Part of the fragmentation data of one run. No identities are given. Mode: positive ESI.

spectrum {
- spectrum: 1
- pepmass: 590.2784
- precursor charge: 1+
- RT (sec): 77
peak_mz  Relative
122.071  61
144.048  47
211.145  58
228.171  190
265.113  125
283.124  999
}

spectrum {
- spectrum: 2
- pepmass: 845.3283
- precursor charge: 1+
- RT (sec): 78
peak_mz  Relative
116.070  23
129.065  24
129.102  907
130.105  166
240.098  26
240.134  74
241.137  33
244.166  56
245.168  23
283.123  27
351.167  32
352.169  24
368.193  45
369.196  46
386.204  21
387.206  20
483.256  641
484.259  999
}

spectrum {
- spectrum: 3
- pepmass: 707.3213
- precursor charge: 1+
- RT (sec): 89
peak_mz  Relative
86.061  117
89.109  319
111.057  534
113.073  79
114.057  94
150.094  205
153.068  95
167.121  173
168.104  118
199.158  81
214.086  355
224.071  77
225.091  172
229.171  79
242.082  488
243.102  196
246.112  102
247.181  236
261.113  146
334.215  585
412.226  156
465.236  96
575.290  626
599.283  86
617.301  398
653.301  211
671.313  84
707.332  999
}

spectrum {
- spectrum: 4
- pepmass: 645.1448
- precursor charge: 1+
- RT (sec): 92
peak_mz  Relative
122.071  57
128.170  25
135.860  21
138.053  35
144.053  877
206.798  23
235.108  26
237.121  140
265.113  337
283.124  441
287.095  690
287.128  41
305.106  666
305.144  41
306.917  26
334.175  889
356.192  71
385.063  999
583.562  25
}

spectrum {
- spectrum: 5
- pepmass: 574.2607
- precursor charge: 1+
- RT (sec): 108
peak_mz  Relative
84.081  151
86.060  24
127.086  24
129.102  30
240.095  21
295.094  35
349.112  87
374.143  51
420.150  560
432.185  35
457.217  43
491.186  999
503.222  182
574.260  829
}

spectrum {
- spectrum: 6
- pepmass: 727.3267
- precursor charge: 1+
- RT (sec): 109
peak_mz  Relative
86.061  210
89.109  252
98.061  121
113.072  102
131.084  123
150.057  442
184.146  104
190.089  130
207.117  271
235.112  403
247.181  187
263.108  999
298.113  93
316.118  90
322.141  87
334.215  256
348.122  151
376.121  92
386.148  88
394.133  195
453.170  105
465.239  225
579.249  79
590.292  170
611.243  95
639.235  164
709.182  217
709.331  81
}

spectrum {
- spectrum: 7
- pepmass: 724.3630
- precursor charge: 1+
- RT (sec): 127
peak_mz  Relative
84.046  52
84.082  72
86.061  244
110.073  71
115.088  86
122.073  41
127.089  136
143.084  59
147.079  88
155.084  101
155.119  46
171.080  156
183.115  41
187.111  98
208.111  55
213.128  52
226.122  53
227.107  55
240.139  145
244.134  688
268.132  64
286.146  43
297.161  44
301.156  131
311.178  45
325.155  45
414.207  999
455.240  46
}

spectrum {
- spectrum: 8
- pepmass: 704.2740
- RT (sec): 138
peak_mz  Relative
84.046  216
86.061  999
89.109  119
99.093  271
113.072  188
114.057  230
115.088  134
127.089  607
129.104  351
141.105  122
143.084  170
155.084  297
171.080  355
187.111  613
189.090  147
197.096  208
226.123  121
268.135  230
286.146  226
357.184  166
444.180  150
454.239  238
455.242  151
602.255  225
612.236  127
630.248  232
644.263  246
676.292  257
}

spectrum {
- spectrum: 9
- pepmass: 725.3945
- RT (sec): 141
peak_mz  Relative
84.045  86
84.082  118
86.061  387
86.098  189
115.088  212
127.089  276
143.084  191
155.084  141
171.079  611
175.122  109
187.110  130
189.090  88
212.144  288
213.127  208
244.133  113
255.150  300
268.134  89
269.164  90
271.144  83
284.166  120
285.162  217
286.145  85
312.175  169
326.215  137
382.216  207
408.196  110
425.224  999
442.250  172
}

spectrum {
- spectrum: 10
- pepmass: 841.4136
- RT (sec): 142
peak_mz  Relative
98.060  24
116.071  96
127.086  26
171.076  33
183.150  349
187.108  64
211.144  417
213.124  916
266.115  20
326.208  999
330.112  468
373.150  20
401.149  168
516.212  74
}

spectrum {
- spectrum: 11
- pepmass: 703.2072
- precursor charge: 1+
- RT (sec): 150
peak_mz  Relative
120.073  131
120.083  999
130.053  81
148.046  70
176.040  95
176.057  139
177.037  116
199.076  93
211.026  112
231.049  329
235.026  211
245.098  130
249.060  257
251.076  104
259.114  121
265.038  125
277.038  236
277.126  132
295.102  548
305.104  127
346.148  130
350.126  120
427.107  249
481.119  279
525.159  102
553.157  76
556.153  85
628.191  140
}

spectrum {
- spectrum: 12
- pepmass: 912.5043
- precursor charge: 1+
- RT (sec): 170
peak_mz  Relative
127.087  55
129.103  669
155.082  46
171.078  78
171.114  90
197.130  42
199.110  133
201.125  383
226.157  43
229.121  687
242.189  197
259.095  92
260.127  47
268.132  46
314.174  75
327.206  48
358.165  857
371.233  42
372.181  71
442.271  121
443.256  107
471.250  310
511.255  71
555.358  41
599.346  123
696.401  41
797.449  123
912.509  999
}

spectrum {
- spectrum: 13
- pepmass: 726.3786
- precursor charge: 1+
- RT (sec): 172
peak_mz  Relative
86.061  76
127.089  35
141.105  70
143.084  43
143.120  23
155.084  37
169.100  71
171.080  193
183.080  21
226.123  109
268.135  90
269.166  40
297.162  86
299.141  26
311.178  116
326.189  25
339.173  192
354.184  37
368.201  34
386.212  204
396.196  137
439.240  85
443.234  36
467.235  163
556.135  29
556.182  39
556.284  999
637.344  35
}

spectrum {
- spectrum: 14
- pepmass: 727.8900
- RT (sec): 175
peak_mz  Relative
84.045  109
84.082  268
86.061  843
86.098  538
110.073  140
115.089  165
116.072  114
127.089  999
129.104  256
143.084  295
143.120  326
155.084  395
169.099  101
171.079  785
187.111  170
189.089  127
213.126  106
226.123  151
227.105  132
238.122  158
252.138  115
268.134  119
270.150  220
324.161  111
359.197  93
381.184  254
494.271  228
557.285  201
}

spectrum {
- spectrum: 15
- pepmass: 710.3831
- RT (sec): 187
peak_mz  Relative
84.082  294
86.061  501
86.098  519
115.088  372
127.089  999
129.104  187
141.104  225
143.084  189
155.084  733
171.079  267
183.152  579
189.090  212
211.148  254
226.123  621
252.139  180
268.171  190
269.166  205
283.145  201
286.182  768
297.162  218
323.178  228
343.204  392
368.201  223
397.228  217
425.223  627
511.298  370
568.320  397
635.364  269
}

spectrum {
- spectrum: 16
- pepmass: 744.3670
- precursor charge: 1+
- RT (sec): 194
peak_mz  Relative
84.046  181
84.082  220
86.061  809
86.098  363
110.073  244
115.088  230
116.073  229
120.083  232
127.089  515
129.104  155
143.084  296
155.084  258
171.080  493
187.111  245
189.090  176
213.127  907
226.124  156
244.132  132
331.167  249
365.184  132
374.188  307
431.210  371
533.278  327
574.272  288
590.305  157
641.352  999
661.341  511
687.347  338
}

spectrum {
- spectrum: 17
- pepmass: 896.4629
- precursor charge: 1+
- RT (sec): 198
peak_mz  Relative
110.072  216
155.094  127
171.078  161
191.083  191
213.126  299
214.129  123
266.128  235
267.130  107
346.155  293
347.158  313
348.160  138
363.182  322
364.184  359
365.188  125
446.221  110
447.222  197
448.225  163
474.215  548
475.218  877
476.220  620
569.301  109
572.272  143
573.274  166
657.363  130
658.364  252
684.356  133
685.357  545
686.359  999
}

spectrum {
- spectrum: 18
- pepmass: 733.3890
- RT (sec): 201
peak_mz  Relative
84.082  472
86.061  130
86.098  72
98.098  303
127.089  129
139.089  217
155.084  87
167.084  71
167.157  808
171.079  105
187.111  379
195.152  357
211.111  109
223.148  199
244.134  92
251.144  92
268.135  169
280.134  120
280.171  551
337.157  113
349.230  80
357.184  407
369.184  102
377.226  125
454.239  999
490.276  150
523.262  161
547.299  269
}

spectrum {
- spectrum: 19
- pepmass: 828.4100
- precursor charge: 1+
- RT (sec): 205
peak_mz  Relative
127.086  41
143.081  27
155.081  31
171.076  89
187.071  28
226.119  30
229.155  621
268.129  33
286.141  36
286.177  130
353.218  36
381.214  21
399.224  999
412.183  25
430.194  24
600.262  39
828.407  156
}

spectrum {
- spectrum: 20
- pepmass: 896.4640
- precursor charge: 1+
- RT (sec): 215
peak_mz  Relative
110.070  46
116.070  147
120.080  136
127.086  74
129.101  112
155.081  40
171.075  71
213.122  70
222.123  115
231.148  46
240.133  193
263.138  268
266.124  38
304.165  37
346.151  72
347.153  58
359.207  92
363.178  65
364.180  60
369.192  281
387.203  655
474.209  116
475.211  189
476.215  108
502.265  999
658.353  47
685.347  106
686.350  171
}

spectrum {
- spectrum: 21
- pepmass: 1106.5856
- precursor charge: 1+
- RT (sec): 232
peak_mz  Relative
127.085  138
155.080  99
171.076  62
183.148  78
211.107  25
226.118  43
244.128  190
268.128  89
301.150  44
311.170  53
325.149  31
339.165  61
408.225  41
414.198  221
426.235  27
436.220  35
465.244  29
493.239  59
511.250  844
568.272  346
578.327  24
596.334  26
778.410  79
835.434  74
863.468  35
936.474  32
1031.547  28
1106.579  999
}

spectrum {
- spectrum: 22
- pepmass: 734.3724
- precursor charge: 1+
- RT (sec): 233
peak_mz  Relative
84.082  128
86.061  225
86.097  231
98.061  583
126.056  379
127.088  137
136.077  275
167.120  163
169.135  546
171.078  138
195.114  244
197.130  369
294.184  223
345.147  357
360.195  141
391.237  184
457.247  170
479.269  130
522.290  147
523.293  310
541.267  192
575.315  136
576.321  545
619.342  143
620.345  999
638.320  865
691.346  141
718.345  190
}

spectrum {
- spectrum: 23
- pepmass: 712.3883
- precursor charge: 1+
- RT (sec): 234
peak_mz  Relative
86.098  58
116.073  160
159.080  121
183.133  80
183.154  739
187.076  62
199.113  61
211.124  45
211.150  466
215.145  129
217.098  62
217.124  645
241.124  57
268.173  83
286.147  53
294.189  184
312.155  74
312.200  990
355.207  43
383.203  85
387.199  44
409.256  124
427.267  999
496.290  136
498.269  84
569.345  46
579.330  73
597.341  399
}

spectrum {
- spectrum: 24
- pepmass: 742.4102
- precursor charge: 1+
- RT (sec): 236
peak_mz  Relative
86.061  438
86.098  377
127.089  163
143.084  253
143.121  95
155.084  129
171.080  999
188.106  487
189.090  114
256.170  241
284.167  716
313.194  130
327.209  173
341.189  166
355.205  374
384.232  206
412.228  213
426.281  255
454.275  230
455.271  184
483.266  202
497.319  219
525.314  302
572.316  964
582.337  92
625.381  117
653.375  203
742.415  138
}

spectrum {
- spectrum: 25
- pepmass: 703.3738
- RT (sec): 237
peak_mz  Relative
84.082  273
86.061  932
86.098  999
115.088  226
120.083  189
127.089  526
130.067  155
143.084  428
143.120  687
155.084  270
171.079  773
171.116  161
187.111  411
189.091  159
244.134  312
272.129  315
286.146  385
287.149  346
316.136  154
333.163  540
357.183  315
358.188  222
429.261  234
456.255  233
457.258  390
618.336  327
618.835  155
703.380  209
}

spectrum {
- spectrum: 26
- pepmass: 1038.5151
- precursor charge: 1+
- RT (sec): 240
peak_mz  Relative
105.102  248
116.071  22
127.087  36
171.077  40
213.124  410
220.097  187
326.208  85
351.203  38
369.213  102
401.136  167
419.230  22
487.219  93
505.229  999
534.291  92
1038.513  51
}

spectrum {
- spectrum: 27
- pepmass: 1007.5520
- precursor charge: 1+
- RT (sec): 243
peak_mz  Relative
127.087  230
143.083  62
155.083  185
169.135  97
171.078  126
183.151  110
226.121  135
226.157  56
254.152  67
268.168  58
283.143  55
286.180  174
311.174  60
343.202  104
436.261  57
479.266  132
493.282  90
511.292  324
536.289  61
568.315  454
647.357  69
665.370  120
704.378  71
722.389  131
764.439  105
821.460  278
932.527  114
1007.554  999
}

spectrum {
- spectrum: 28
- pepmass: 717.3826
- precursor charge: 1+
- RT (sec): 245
peak_mz  Relative
84.045  77
84.082  194
86.061  370
86.098  696
115.088  65
116.072  98
120.082  107
127.089  163
129.104  155
143.083  127
155.084  141
169.137  959
171.080  249
183.153  849
189.089  116
197.132  398
211.148  513
217.137  64
226.122  83
227.104  66
295.171  290
312.196  109
326.178  551
392.227  999
423.227  97
508.319  109
521.268  94
536.320  98
}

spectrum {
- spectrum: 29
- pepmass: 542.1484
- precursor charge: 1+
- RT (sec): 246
peak_mz  Relative
71.068  106
72.080  378
84.080  324
86.059  136
86.096  442
115.086  216
116.070  271
120.080  310
136.075  412
137.078  169
166.052  142
183.149  143
235.107  258
236.110  192
291.043  216
292.050  232
325.951  833
342.977  214
372.100  104
390.112  415
407.137  338
414.052  352
424.036  155
426.051  999
433.117  250
454.046  589
524.136  175
542.146  910
}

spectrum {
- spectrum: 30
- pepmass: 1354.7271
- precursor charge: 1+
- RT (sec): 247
peak_mz  Relative
183.149  75
211.144  54
230.114  26
308.197  78
391.235  35
409.246  46
421.282  27
522.328  26
537.303  51
541.297  21
620.341  40
638.351  67
650.387  69
656.360  31
723.438  24
733.423  52
735.405  23
751.435  169
753.414  147
848.488  37
866.497  999
}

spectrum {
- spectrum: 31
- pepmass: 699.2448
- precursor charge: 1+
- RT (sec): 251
peak_mz  Relative
84.046  70
84.082  167
86.061  267
86.098  360
110.072  49
115.088  111
116.072  95
120.083  160
122.073  951
127.089  156
129.104  98
143.084  124
147.115  62
155.084  96
167.095  76
169.135  53
171.079  175
187.111  100
189.090  73
213.127  87
249.138  54
251.042  392
283.134  48
359.199  129
417.067  55
417.132  999
435.142  270
563.240  320
}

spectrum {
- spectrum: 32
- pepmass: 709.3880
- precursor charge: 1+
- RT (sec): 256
peak_mz  Relative
84.082  84
86.061  174
86.098  244
110.073  57
115.088  76
116.072  55
120.083  111
127.089  251
129.104  58
139.089  86
143.083  65
155.084  118
171.079  118
183.080  654
183.152  57
184.110  52
213.126  55
226.121  55
283.145  54
295.146  144
297.162  469
352.166  57
380.202  99
408.197  700
448.191  84
465.219  999
550.309  163
578.306  232
}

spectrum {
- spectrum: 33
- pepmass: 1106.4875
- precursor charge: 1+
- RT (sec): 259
peak_mz  Relative
127.087  23
143.081  20
171.077  25
217.134  106
220.097  170
245.129  27
259.075  22
353.218  148
360.192  35
401.135  114
475.202  32
489.234  999
503.196  57
511.252  21
618.257  25
}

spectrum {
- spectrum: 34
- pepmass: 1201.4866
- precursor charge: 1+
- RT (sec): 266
peak_mz  Relative
116.070  24
120.081  27
127.086  46
136.076  29
143.081  27
171.076  81
181.851  25
226.118  31
244.128  51
268.125  28
332.023  60
340.150  93
383.194  38
397.085  223
398.072  43
411.187  131
414.198  43
415.096  450
416.093  52
443.090  90
468.158  36
495.170  195
513.179  999
514.179  32
531.190  201
574.251  121
623.304  79
671.170  93
}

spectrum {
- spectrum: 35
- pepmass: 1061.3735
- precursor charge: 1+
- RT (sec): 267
peak_mz  Relative
314.996  52
332.022  126
397.085  182
398.070  102
415.096  999
442.105  21
443.090  435
468.158  44
495.169  157
513.179  828
531.189  981
955.259  50
1043.359  80
}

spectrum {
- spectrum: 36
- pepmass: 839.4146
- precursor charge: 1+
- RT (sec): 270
peak_mz  Relative
127.086  39
148.060  22
155.081  227
185.165  45
197.128  37
213.160  30
215.139  21
243.134  27
247.129  40
256.129  122
284.124  999
300.155  51
351.203  24
369.213  254
383.192  24
397.208  545
468.281  80
480.208  52
496.275  244
593.291  49
643.328  627
}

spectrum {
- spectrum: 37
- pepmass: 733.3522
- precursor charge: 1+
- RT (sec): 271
peak_mz  Relative
84.046  192
86.098  287
101.073  183
116.073  151
120.083  173
184.076  138
185.060  154
212.072  161
226.088  165
230.083  684
247.110  448
248.146  155
276.142  211
323.107  235
340.134  162
341.118  240
358.145  999
389.229  170
443.168  256
460.195  205
477.221  145
488.190  223
505.217  738
573.282  178
584.251  254
590.309  215
601.278  311
618.305  699
}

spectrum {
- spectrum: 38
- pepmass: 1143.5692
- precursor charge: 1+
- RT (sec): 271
peak_mz  Relative
120.081  90
127.087  170
143.083  187
155.083  125
171.078  474
187.109  721
188.105  135
189.089  76
244.132  180
268.134  142
272.126  86
300.122  557
357.181  898
447.193  180
504.216  173
521.240  82
589.305  347
617.300  309
646.321  116
656.304  92
661.352  148
674.326  279
705.352  117
759.412  287
769.402  85
787.405  988
973.472  533
1143.577  999
}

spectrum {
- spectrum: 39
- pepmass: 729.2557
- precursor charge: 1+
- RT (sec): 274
peak_mz  Relative
84.077  30
84.083  71
86.062  70
86.098  112
110.073  27
116.073  51
120.083  94
122.063  54
122.074  412
127.089  54
129.104  34
139.100  27
143.085  43
155.084  25
167.096  40
171.080  60
189.091  41
213.127  27
226.123  29
249.140  25
281.017  46
281.055  584
283.135  31
429.133  38
447.068  68
447.145  999
465.154  32
593.252  64
}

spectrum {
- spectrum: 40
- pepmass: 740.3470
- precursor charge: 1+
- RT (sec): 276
peak_mz  Relative
84.045  42
84.082  100
86.061  143
86.098  266
89.061  71
110.072  65
115.088  42
116.072  95
120.083  87
122.073  40
127.089  96
143.083  52
155.083  62
167.084  90
171.079  90
183.152  138
184.111  45
187.110  41
189.089  46
195.081  59
211.147  68
212.107  441
213.126  63
229.132  41
229.159  999
244.134  41
309.151  64
440.260  317
}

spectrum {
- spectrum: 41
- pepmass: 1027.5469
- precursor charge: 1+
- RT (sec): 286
peak_mz  Relative
120.080  146
169.133  176
197.127  130
217.133  187
227.102  61
231.097  62
245.128  203
294.181  60
342.180  250
346.160  117
358.212  118
413.255  54
427.270  163
441.251  76
455.265  323
456.209  92
472.291  148
474.217  68
486.270  122
526.338  66
554.334  154
555.330  51
583.324  516
654.398  189
682.392  862
831.425  61
928.477  204
1027.544  999
}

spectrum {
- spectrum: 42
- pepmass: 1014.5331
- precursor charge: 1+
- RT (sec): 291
peak_mz  Relative
183.150  137
211.145  91
213.124  370
278.152  100
285.198  62
296.162  148
367.236  123
377.220  91
395.232  186
445.214  68
478.268  136
490.304  56
508.315  86
542.267  154
563.359  56
597.342  90
625.337  67
627.359  75
655.352  169
661.340  90
689.334  110
710.427  99
738.421  144
774.424  147
802.419  664
901.453  108
950.540  83
1014.536  999
}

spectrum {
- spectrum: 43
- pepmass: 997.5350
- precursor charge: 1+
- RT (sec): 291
peak_mz  Relative
120.080  139
169.133  147
171.076  49
197.127  84
201.086  81
217.133  185
227.102  78
245.128  214
316.150  106
342.181  259
344.182  92
358.212  104
426.198  77
427.270  150
441.250  57
444.209  76
455.265  257
472.292  97
486.270  120
526.340  63
554.334  139
555.327  67
583.324  478
654.391  166
682.392  733
801.412  49
898.466  166
997.533  999
}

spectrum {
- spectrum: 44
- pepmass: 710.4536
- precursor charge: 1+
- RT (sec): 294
peak_mz  Relative
87.039  40
87.046  253
89.055  157
89.062  999
117.094  23
131.073  54
133.076  77
133.089  611
175.101  34
177.116  118
221.144  34
284.131  51
514.300  31
693.445  23
}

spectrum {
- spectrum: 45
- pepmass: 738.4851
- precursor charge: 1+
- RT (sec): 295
peak_mz  Relative
84.082  21
86.061  36
86.098  42
87.045  195
89.061  999
117.093  21
120.082  24
131.072  58
133.088  658
171.080  30
175.099  42
177.115  160
183.152  30
212.106  24
213.127  23
221.142  54
265.170  22
283.181  30
309.197  22
327.209  21
371.235  22
693.438  31
}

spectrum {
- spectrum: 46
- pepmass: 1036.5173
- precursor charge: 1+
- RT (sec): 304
peak_mz  Relative
108.054  23
108.061  23
120.081  21
127.086  33
171.076  32
187.109  24
458.273  21
502.301  161
564.278  22
613.330  41
706.393  95
732.403  87
762.379  46
778.424  23
831.431  24
859.432  25
875.461  73
928.494  51
954.508  83
972.516  999
1036.513  855
}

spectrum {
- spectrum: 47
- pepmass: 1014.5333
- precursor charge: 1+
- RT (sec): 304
peak_mz  Relative
183.149  130
211.144  100
213.124  364
278.151  88
285.197  63
296.162  155
351.203  70
367.235  95
377.220  95
395.231  212
445.212  79
478.267  142
490.304  65
508.314  89
542.265  174
597.342  65
625.336  66
627.355  58
655.349  178
661.338  111
689.333  122
710.424  87
738.418  135
774.422  151
802.417  663
901.452  69
950.532  101
1014.531  999
}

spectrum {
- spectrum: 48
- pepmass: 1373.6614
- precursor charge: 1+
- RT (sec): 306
peak_mz  Relative
120.081  113
157.098  164
167.082  159
178.948  87
185.093  173
195.078  81
212.105  339
217.084  107
229.157  784
230.158  111
253.976  103
401.182  128
440.256  395
441.258  137
516.211  122
534.226  505
535.226  159
606.276  112
822.342  178
899.391  110
917.416  411
934.425  493
935.425  999
935.595  129
943.123  127
1087.556  168
1136.081  106
1146.527  299
}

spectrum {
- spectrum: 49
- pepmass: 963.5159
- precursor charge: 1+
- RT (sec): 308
peak_mz  Relative
116.070  51
167.117  50
183.149  105
195.113  57
211.144  73
217.118  46
230.113  107
280.202  66
294.181  90
308.160  76
308.197  253
312.192  56
331.161  67
365.217  50
391.235  224
409.245  287
426.272  55
440.250  45
519.292  188
537.302  303
594.352  99
610.355  94
619.344  48
620.340  159
638.350  601
735.403  177
753.413  999
848.449  106
}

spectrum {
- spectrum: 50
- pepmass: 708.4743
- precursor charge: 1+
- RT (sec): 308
peak_mz  Relative
87.045  216
89.061  999
101.061  24
103.077  29
117.093  22
131.072  62
133.088  657
147.104  31
175.100  35
177.115  152
221.142  35
283.182  31
663.429  32
}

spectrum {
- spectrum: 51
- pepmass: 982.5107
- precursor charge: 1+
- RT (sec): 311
peak_mz  Relative
98.059  48
110.096  37
128.106  36
169.133  31
197.128  33
200.141  32
201.127  50
208.132  150
218.153  39
247.175  42
268.154  113
272.164  42
298.181  68
300.195  43
316.191  112
334.207  79
376.212  254
459.156  34
560.270  37
590.278  95
603.311  36
607.304  30
631.305  628
671.336  56
904.480  64
922.488  137
964.501  69
982.510  999
}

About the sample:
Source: Burkholderia
MS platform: Orbitrap ID-X
Preparation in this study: Culture extracts made by butanol extraction, XAD resin adsorption or methanol pellet extraction; non-targeted LC-MS/MS on an Orbitrap ID-X.
Method: Orbitrap ID-X LC-MS/MS
Extract: XAD resin
Medium: M9
Study: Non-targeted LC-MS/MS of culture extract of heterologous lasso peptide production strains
